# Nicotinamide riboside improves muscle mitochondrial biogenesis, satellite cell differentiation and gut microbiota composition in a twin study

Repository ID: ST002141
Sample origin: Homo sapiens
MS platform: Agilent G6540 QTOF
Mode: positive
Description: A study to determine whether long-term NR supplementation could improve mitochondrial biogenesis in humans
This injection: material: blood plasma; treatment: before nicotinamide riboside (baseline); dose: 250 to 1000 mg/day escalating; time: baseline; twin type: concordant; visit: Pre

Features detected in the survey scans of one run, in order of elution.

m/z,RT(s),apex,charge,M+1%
156.112,15,8.4e2,-,-
283.176,15,6.3e2,-,-
309.297,15,6.2e2,-,-
272.255,15,4.4e2,-,-
312.156,15,8.3e2,-,-
243.209,15,6.1e2,-,-
508.545,15,4.0e2,-,-
214.182,16,7.5e2,-,-
223.989,16,5.1e2,-,-
185.164,16,5.1e2,-,-
472.375,16,4.6e2,-,-
209.165,16,6.9e2,-,-
484.410,16,5.0e2,-,-
235.132,16,4.7e2,-,-
167.154,16,4.7e2,-,-
300.202,17,5.1e2,-,-
163.130,17,4.4e2,-,-
150.076,17,3.6e2,-,-
199.131,18,9.2e2,-,-
139.050,18,5.8e2,-,-
144.137,18,4.6e2,-,-
152.100,18,3.8e2,-,-
680.511,18,3.6e2,-,-
290.286,18,5.6e2,-,-
230.176,18,5.4e2,-,-
127.086,18,4.7e2,-,-
142.098,18,4.3e2,-,-
428.385,19,8.7e2,-,-
133.076,19,8.1e2,-,-
346.132,19,4.9e2,-,-
294.248,19,4.0e2,-,-
267.230,19,3.9e2,-,-
154.049,19,4.7e2,-,-
379.324,19,4.5e2,-,-
256.224,19,4.4e2,-,-
174.127,19,4.2e2,-,-
172.134,19,4.1e2,-,-
147.055,19,3.7e2,-,-
200.164,20,6.3e2,-,-
354.337,20,5.8e2,-,-
732.545,20,4.0e2,-,-
679.511,21,5.5e2,-,-
429.341,21,4.6e2,-,-
199.128,21,1.2e3,-,-
262.253,21,1.0e3,-,-
237.234,21,7.6e2,-,-
123.054,21,5.2e2,-,-
167.117,21,4.9e2,-,-
211.141,21,3.9e2,-,-
195.186,22,8.9e2,-,-
213.196,22,8.0e2,-,-
280.237,22,5.3e2,-,-
74.096,22,4.4e2,-,-
224.128,23,5.7e2,-,-
454.378,23,5.4e2,-,-
256.262,23,5.2e2,-,-
124.039,23,4.1e2,-,-
440.385,23,5.9e2,-,-
325.199,23,5.7e2,-,-
107.070,23,5.1e2,-,-
147.984,23,5.1e2,-,-
157.169,23,4.4e2,-,-
171.149,24,8.8e2,-,-
378.327,24,7.7e2,-,-
125.089,24,8.0e2,-,-
528.440,24,4.6e2,-,-
681.344,26,1.9e3,-,-
577.335,26,1.8e3,-,-
501.398,26,1.8e3,-,-
581.398,26,1.9e3,-,-
529.427,26,1.5e3,-,-
600.417,26,1.5e3,-,-
366.372,27,1.5e3,-,-
601.425,27,1.4e3,-,-
555.443,27,1.9e3,-,-
620.341,27,1.8e3,-,-
696.347,27,1.1e3,-,-
427.358,27,1.0e3,-,-
475.377,27,8.5e2,-,-
363.312,28,1.8e3,-,-
321.244,28,1.7e3,-,-
460.260,28,1.7e3,-,-
600.318,28,1.5e3,-,-
541.450,28,1.5e3,-,-
59.060,28,1.4e3,-,-
378.323,28,1.2e3,-,-
601.269,29,1.7e3,-,-
601.469,29,1.4e3,-,-
311.222,29,1.4e3,-,-
156.138,29,1.2e3,-,-
372.274,29,9.9e2,-,-
331.132,29,1.6e3,-,-
688.519,29,1.2e3,-,-
752.376,30,1.9e3,-,-
882.435,30,1.5e3,-,-
152.107,30,1.3e3,-,-
378.214,30,1.2e3,-,-
578.285,30,1.9e3,-,-
940.473,30,1.3e3,-,-
319.133,30,1.3e3,-,-
